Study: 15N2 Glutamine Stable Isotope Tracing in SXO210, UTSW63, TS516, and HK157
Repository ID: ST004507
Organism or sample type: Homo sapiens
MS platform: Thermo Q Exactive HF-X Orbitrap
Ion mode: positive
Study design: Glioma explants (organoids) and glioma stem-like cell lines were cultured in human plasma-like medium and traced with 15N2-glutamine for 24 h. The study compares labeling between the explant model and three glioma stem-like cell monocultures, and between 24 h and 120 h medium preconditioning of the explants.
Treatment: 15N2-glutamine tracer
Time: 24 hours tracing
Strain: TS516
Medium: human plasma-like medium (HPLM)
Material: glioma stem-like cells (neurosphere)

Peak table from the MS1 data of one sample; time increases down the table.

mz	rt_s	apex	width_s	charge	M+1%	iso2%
867.653	354	6.7e4	5	-	-	-
819.732	354	6.2e4	7	-	-	-
835.706	354	6.2e4	8	-	-	-
457.832	354	6.1e4	8	-	-	-
481.821	354	5.7e4	7	-	-	-
782.678	354	5.6e4	8	-	-	-
160.096	354	5.0e4	8	-	-	-
148.993	354	4.9e4	12	-	-	-
273.973	354	4.5e4	9	-	-	-
327.840	354	4.3e4	11	-	-	-
199.001	354	4.3e4	16	-	-	-
643.759	354	4.0e4	7	-	-	-
388.828	354	3.7e4	8	-	-	-
936.656	354	3.7e4	5	-	-	-
413.881	354	3.5e4	6	-	-	-
627.785	354	3.5e4	6	-	-	-
85.076	354	3.4e4	35	-	-	-
574.757	354	3.4e4	6	-	-	-
589.958	354	3.4e4	8	-	-	-
198.052	354	3.1e4	6	-	-	-
252.048	354	3.0e4	15	-	-	-
744.711	354	3.0e4	5	-	-	-
142.976	354	3.0e4	7	-	-	-
380.870	354	2.9e4	7	-	-	-
768.702	354	2.9e4	6	-	-	-
728.735	354	2.8e4	5	-	-	-
180.108	354	2.8e4	11	-	-	-
706.885	354	2.8e4	8	-	-	-
192.944	355	2.8e5	11	-	-	-
225.028	355	7.6e4	9	-	-	-
426.793	355	7.2e4	9	-	-	-
125.059	355	5.0e4	6	-	-	-
697.699	355	4.6e4	8	-	-	-
335.027	355	4.4e4	20	-	-	-
202.013	355	4.3e4	11	-	-	-
441.857	355	4.3e4	7	-	-	-
226.890	355	4.2e4	9	-	-	-
612.722	355	3.9e4	8	-	-	-
605.932	355	3.7e4	8	-	-	-
138.055	355	3.5e4	14	-	-	-
85.039	355	3.5e4	22	-	-	-
683.723	355	3.4e4	6	-	-	-
242.863	355	3.2e4	8	-	-	-
186.035	355	3.2e4	7	-	-	-
513.770	355	3.1e4	8	-	-	-
829.688	355	3.0e4	5	-	-	-
341.816	355	3.0e4	8	-	-	-
140.001	356	4.2e5	27	-	-	-
139.097	356	1.3e5	15	-	-	-
101.107	356	8.9e4	22	-	-	-
163.053	357	5.0e4	12	-	-	-
163.072	357	4.8e4	7	-	-	-
127.050	357	3.9e4	7	-	-	-
349.861	357	3.6e4	5	-	-	-
248.910	358	5.8e4	6	-	-	-
367.025	358	5.5e4	6	-	-	-
189.969	358	3.9e4	7	-	-	-
264.884	358	3.5e4	5	-	-	-
290.920	358	2.8e4	5	-	-	-
351.051	360	5.6e4	7	-	-	-
163.932	360	4.4e4	5	-	-	-
113.047	361	1.4e5	6	-	-	-
247.003	361	7.0e4	8	-	-	-
118.065	361	6.4e4	5	-	-	-
269.896	361	3.8e4	7	-	-	-
140.001	362	5.1e5	13	-	-	-
348.076	362	7.1e4	9	-	-	-
304.030	362	5.7e4	7	-	-	-
370.058	362	4.8e4	6	-	-	-
283.045	362	3.3e4	13	-	-	-
113.047	363	1.8e5	5	-	-	-
267.071	363	7.1e4	8	-	-	-
288.055	363	6.5e4	7	-	-	-
245.089	363	5.5e4	9	-	-	-
274.273	363	3.0e4	22	-	-	-
183.061	364	3.9e5	41	-	-	-
120.101	364	1.1e5	9	-	-	-
170.059	364	4.7e4	12	-	-	-
302.144	364	4.0e4	12	-	-	-
206.093	364	3.8e4	12	-	-	-
227.967	364	3.4e4	12	-	-	-
325.045	364	3.0e4	8	-	-	-
74.096	366	4.6e5	3	-	-	-
265.034	366	3.3e5	10	1	13	9
153.053	366	1.6e5	8	-	-	-
144.080	366	1.2e5	9	-	-	-
159.091	366	1.1e5	8	-	-	-
210.109	366	1.1e5	10	-	-	-
211.994	366	1.1e5	9	-	-	-
132.080	366	7.4e4	10	-	-	-
175.035	366	5.1e4	7	-	-	-
287.015	366	4.9e4	12	-	-	-
150.025	366	3.3e4	16	-	-	-
309.068	366	2.9e4	10	-	-	-
249.060	367	4.5e5	9	1	13	-
146.059	367	2.2e5	9	1	12	-
196.020	367	1.5e5	9	-	-	-
118.065	367	1.5e5	10	-	-	-
191.009	367	1.1e5	8	-	-	-
281.007	367	7.8e4	10	-	-	-
233.975	367	5.4e4	8	-	-	-
218.002	367	4.7e4	8	-	-	-
350.011	367	4.2e4	9	-	-	-
130.065	367	3.2e4	9	-	-	-
114.055	368	2.0e5	8	-	-	-
195.011	368	6.5e4	8	-	-	-
188.075	368	5.2e4	9	-	-	-
102.055	368	4.9e4	21	-	-	-
100.112	368	4.8e4	46	-	-	-
205.102	368	4.2e4	7	-	-	-
296.932	368	3.4e4	7	-	-	-
194.102	368	3.1e4	8	-	-	-
188.932	368	2.8e4	6	-	-	-
133.031	369	5.5e5	7	-	-	-
135.002	369	5.1e5	7	-	-	-
150.976	369	1.4e5	8	-	-	-
104.052	369	1.1e5	8	-	-	-
151.055	369	1.0e5	8	-	-	-
194.021	369	9.1e4	8	-	-	-
172.958	369	7.8e4	6	-	-	-
95.085	369	5.1e4	37	-	-	-
236.037	369	5.0e4	7	-	-	-
252.014	369	4.9e4	6	-	-	-
166.950	369	4.9e4	6	-	-	-
217.005	369	4.2e4	7	-	-	-
216.993	369	3.7e4	9	-	-	-
347.037	369	3.3e4	14	-	-	-
331.063	369	3.3e4	12	-	-	-
223.128	370	1.0e5	7	-	-	-
209.995	370	5.2e4	8	-	-	-
277.013	370	4.5e4	7	-	-	-
316.079	370	4.3e4	18	-	-	-
78.955	371	4.6e5	16	-	-	-
266.865	374	1.2e5	15	-	-	-
290.883	374	5.1e4	14	-	-	-
80.954	374	3.4e4	28	-	-	-
78.955	375	5.3e5	51	-	-	-
144.931	375	2.9e4	9	-	-	-
185.021	375	2.8e4	33	-	-	-
112.099	376	8.0e4	7	-	-	-
168.945	376	6.6e4	15	-	-	-
372.828	376	5.4e4	13	-	-	-
131.117	376	3.3e4	15	-	-	-
218.174	376	3.3e4	8	-	-	-
242.961	376	3.1e4	15	-	-	-
78.956	377	4.8e5	6	-	-	-
94.929	377	3.3e5	68	-	-	-
184.919	377	1.3e5	16	-	-	-
178.873	377	3.8e4	14	-	-	-
348.867	377	3.5e4	16	-	-	-
262.980	378	1.1e5	18	-	-	-
278.954	378	7.7e4	18	-	-	-
262.977	378	6.4e4	14	-	-	-
306.857	378	5.9e4	20	-	-	-
234.917	378	5.2e4	16	-	-	-
332.893	378	3.6e4	12	-	-	-
266.922	378	3.5e4	20	-	-	-
318.947	378	3.5e4	18	-	-	-
322.831	378	3.2e4	14	-	-	-
160.042	378	3.2e4	12	-	-	-
118.068	378	2.8e4	15	-	-	-
353.115	380	3.3e5	8	1	14	-
176.875	380	1.7e5	28	-	-	-
158.012	380	1.4e5	42	-	-	-
247.003	380	1.2e5	15	-	-	-
130.086	380	1.2e5	7	-	-	-
202.968	380	7.5e4	16	-	-	-
112.895	380	6.9e4	29	-	-	-
344.980	380	5.1e4	14	-	-	-
397.079	380	4.2e4	11	-	-	-
391.071	380	3.3e4	8	-	-	-
98.919	380	3.1e4	20	-	-	-
264.975	380	2.9e4	11	-	-	-
116.070	381	4.7e5	4	-	-	-
194.117	381	2.7e5	57	-	-	-
133.133	381	2.1e5	7	-	-	-
162.899	381	1.4e5	18	-	-	-
153.063	381	1.3e5	27	-	-	-
250.891	381	1.3e5	15	-	-	-
262.981	381	1.3e5	19	-	-	-
146.925	381	9.3e4	27	-	-	-
375.097	381	6.8e4	8	-	-	-
309.125	381	6.5e4	9	-	-	-
282.838	381	5.4e4	19	-	-	-
329.005	381	5.4e4	15	-	-	-
302.973	381	2.9e4	14	-	-	-
413.053	381	2.8e4	9	-	-	-
162.013	382	2.0e5	7	-	-	-
177.987	382	1.2e5	7	-	-	-
206.027	382	4.7e4	13	-	-	-
199.969	382	3.7e4	6	-	-	-
215.943	382	3.4e4	7	-	-	-
117.073	384	2.7e5	5	-	-	-
79.989	387	2.1e5	120	-	-	-
163.053	387	1.4e5	9	-	-	-
154.004	387	1.0e5	40	-	-	-
222.083	387	6.6e4	9	-	-	-
252.170	387	6.1e4	10	-	-	-
228.231	387	5.1e4	5	-	-	-
328.061	388	1.5e5	8	-	-	-
162.050	388	1.1e5	8	-	-	-
182.031	388	9.3e4	21	-	-	-
124.024	388	9.0e4	18	-	-	-
98.060	388	9.0e4	9	-	-	-
98.975	388	8.6e4	25	-	-	-
204.122	388	7.7e4	13	-	-	-
220.042	388	5.7e4	9	-	-	-
277.046	388	5.1e4	13	-	-	-
146.165	388	3.8e4	12	-	-	-
139.111	388	3.2e4	20	-	-	-
73.078	389	4.5e5	7	-	-	-
161.031	389	2.2e5	7	-	-	-
224.839	389	1.8e5	10	-	-	-
323.051	389	1.7e5	7	-	-	-
402.178	389	1.3e5	12	-	-	-
200.026	389	1.2e5	8	-	-	-
224.836	389	1.2e5	10	-	-	-
214.038	389	1.2e5	9	-	-	-
156.113	389	1.1e5	55	-	-	-
255.064	389	9.6e4	7	-	-	-
131.129	389	9.5e4	8	-	-	-
83.061	389	7.2e4	7	-	-	-
102.034	389	6.1e4	10	-	-	-
270.147	389	6.0e4	16	-	-	-
420.113	389	5.7e4	9	-	-	-
271.143	389	5.2e4	6	-	-	-
225.042	389	4.8e4	15	-	-	-
77.619	389	4.7e4	25	-	-	-
465.143	389	4.5e4	20	-	-	-
177.005	389	4.4e4	7	-	-	-
465.107	389	4.3e4	6	-	-	-
77.631	389	4.0e4	13	-	-	-
153.053	389	3.8e4	12	-	-	-
85.040	389	3.7e4	9	-	-	-
176.008	390	5.1e5	7	-	-	-
154.026	390	4.5e5	7	-	-	-
71.063	390	3.2e5	9	1	12	-
71.068	390	2.5e5	7	-	-	-
354.168	390	1.8e5	7	-	-	-
297.079	390	1.6e5	6	-	-	-
138.052	390	1.6e5	7	-	-	-
313.052	390	1.5e5	7	-	-	-
344.036	390	1.1e5	10	-	-	-
198.060	390	8.4e4	9	-	-	-
155.023	390	7.8e4	5	-	-	-
242.036	390	6.8e4	8	-	-	-
114.055	390	6.3e4	12	-	-	-
157.097	390	5.9e4	7	-	-	-
190.012	390	5.5e4	13	-	-	-
245.011	390	5.1e4	7	-	-	-
307.077	390	4.9e4	9	-	-	-
421.171	390	4.6e4	12	-	-	-
77.563	390	4.5e4	10	-	-	-
80.311	390	4.4e4	8	-	-	-
224.087	390	3.8e4	10	-	-	-
174.014	390	3.6e4	9	-	-	-
113.071	390	3.6e4	14	-	-	-
269.017	391	3.1e5	14	-	-	-
80.049	391	1.9e5	7	-	-	-
70.066	391	1.6e5	6	-	-	-
191.982	391	1.5e5	9	-	-	-
216.000	391	1.4e5	9	-	-	-
239.087	391	1.1e5	10	-	-	-
115.743	391	8.3e4	7	-	-	-
258.011	391	7.3e4	8	-	-	-
337.071	391	6.6e4	6	-	-	-
210.079	391	6.4e4	12	-	-	-
175.057	391	4.3e4	8	-	-	-
231.974	391	4.1e4	9	-	-	-
73.078	392	3.3e5	7	-	-	-
198.086	392	1.8e5	10	-	-	-
73.078	392	9.0e4	7	-	-	-
253.043	392	6.4e4	14	-	-	-
72.081	394	3.7e5	6	-	-	-
116.074	394	2.9e5	10	-	-	-
106.086	394	7.2e4	12	-	-	-
82.052	394	4.7e4	21	-	-	-
166.086	394	3.3e4	7	-	-	-
241.154	395	1.6e5	8	-	-	-
88.050	395	1.5e5	52	-	-	-
189.073	395	4.9e4	12	-	-	-
72.044	396	3.7e4	5	-	-	-
146.117	397	2.4e5	6	-	-	-
100.075	397	3.9e4	8	-	-	-
193.001	397	2.9e4	6	-	-	-
384.020	398	1.1e5	7	-	-	-
198.159	398	1.1e5	12	-	-	-
243.094	398	7.1e4	7	-	-	-
399.993	398	6.3e4	6	-	-	-
128.143	399	4.7e5	6	-	-	-
193.118	399	1.3e5	8	-	-	-
184.144	399	1.2e5	6	-	-	-
185.164	399	1.1e5	9	-	-	-
368.046	399	9.1e4	6	-	-	-
298.153	399	7.6e4	7	-	-	-
515.159	399	7.5e4	6	-	-	-
237.115	399	5.3e4	5	-	-	-
315.016	400	4.6e5	8	-	-	-
521.167	400	3.8e5	6	-	-	-
559.123	400	2.3e5	8	-	-	-
543.148	400	2.2e5	7	-	-	-
224.836	400	1.7e5	12	-	-	-
153.063	400	1.6e5	43	-	-	-
537.141	400	1.5e5	8	-	-	-
302.113	400	1.3e5	8	-	-	-
124.024	400	1.2e5	16	-	-	-
343.077	400	1.1e5	7	-	-	-
381.045	400	1.0e5	8	-	-	-
229.154	400	9.0e4	5	-	-	-
285.065	400	8.6e4	9	-	-	-
336.998	400	8.5e4	10	-	-	-
389.032	400	8.1e4	7	-	-	-
339.035	400	6.7e4	7	-	-	-
112.978	400	6.3e4	16	-	-	-
171.148	402	5.3e5	106	-	-	-
162.129	402	3.5e5	5	-	-	-
477.203	402	2.7e5	7	-	-	-
158.153	402	2.5e5	12	-	-	-
321.024	402	2.0e5	8	-	-	-
115.123	402	1.4e5	6	-	-	-
323.061	402	1.3e5	6	-	-	-
359.054	402	1.2e5	7	-	-	-
134.117	402	1.2e5	12	-	-	-
105.042	402	1.1e5	6	-	-	-
575.096	402	8.6e4	6	-	-	-
185.058	402	8.5e4	16	-	-	-
318.078	402	8.3e4	8	-	-	-
300.858	402	8.2e4	16	-	-	-
184.064	402	7.0e4	6	-	-	-
317.015	402	6.7e4	7	-	-	-
184.062	402	5.9e4	16	-	-	-
213.123	402	5.0e4	6	-	-	-
224.839	403	2.5e5	13	-	-	-
113.107	403	2.4e5	6	-	-	-
239.036	403	1.6e5	6	-	-	-
365.071	403	1.5e5	9	-	-	-
430.087	403	1.5e5	16	-	-	-
301.040	403	1.2e5	10	-	-	-
284.072	403	1.2e5	13	-	-	-
117.102	403	1.1e5	14	-	-	-
206.077	403	1.0e5	21	-	-	-
97.076	403	7.7e4	7	-	-	-
77.574	403	6.2e4	16	-	-	-
98.919	403	4.1e4	12	-	-	-
90.091	404	2.2e5	9	-	-	-
230.186	404	2.0e5	10	-	-	-
405.006	404	1.0e5	8	-	-	-
202.969	404	9.6e4	15	-	-	-
97.039	404	5.6e4	10	-	-	-
125.071	404	5.1e4	30	-	-	-
74.097	405	1.8e5	28	-	-	-
250.891	405	1.5e5	13	-	-	-
262.977	405	1.5e5	12	-	-	-
186.995	405	1.1e5	15	-	-	-
94.045	405	1.1e5	16	-	-	-
426.988	405	8.6e4	7	-	-	-
234.917	405	7.7e4	10	-	-	-
329.005	405	7.0e4	15	-	-	-
104.107	405	6.7e4	15	-	-	-
385.152	405	6.1e4	13	-	-	-
318.947	405	6.0e4	7	-	-	-
199.038	406	3.6e5	17	-	-	-
118.098	406	3.3e5	6	-	-	-
262.981	406	2.6e5	10	-	-	-
162.101	406	2.5e5	9	-	-	-
162.120	406	2.4e5	9	-	-	-
111.091	406	2.2e5	14	-	-	-
184.919	406	1.9e5	10	-	-	-
222.004	406	1.8e5	13	-	-	-
162.105	406	1.8e5	10	-	-	-
200.893	406	1.4e5	15	-	-	-
222.054	406	9.8e4	17	-	-	-
355.068	406	8.7e4	15	-	-	-
131.129	406	7.7e4	14	-	-	-
143.117	406	5.5e4	8	-	-	-
266.922	406	4.0e4	10	-	-	-
200.068	407	3.2e5	8	1	20	-
103.039	407	2.7e5	8	-	-	-
163.109	407	2.1e5	9	-	-	-
176.875	407	2.1e5	20	-	-	-
247.003	407	1.7e5	16	-	-	-
266.865	407	1.6e5	8	-	-	-
154.004	407	1.3e5	14	-	-	-
146.925	407	1.2e5	19	-	-	-
344.979	407	1.1e5	10	-	-	-
760.583	407	9.5e4	7	-	-	-
168.945	407	8.9e4	15	-	-	-
156.042	407	8.8e4	8	-	-	-
206.027	407	8.7e4	16	-	-	-
274.909	407	7.2e4	6	-	-	-
178.873	407	6.0e4	12	-	-	-
184.094	409	3.2e5	8	-	-	-
158.012	409	2.1e5	16	-	-	-
81.044	409	9.3e4	31	-	-	-
290.883	409	9.3e4	8	-	-	-
161.572	409	8.6e4	7	-	-	-
306.857	409	7.1e4	15	-	-	-
85.028	409	6.9e4	9	-	-	-
388.803	409	6.5e4	6	-	-	-
372.828	409	6.2e4	8	-	-	-
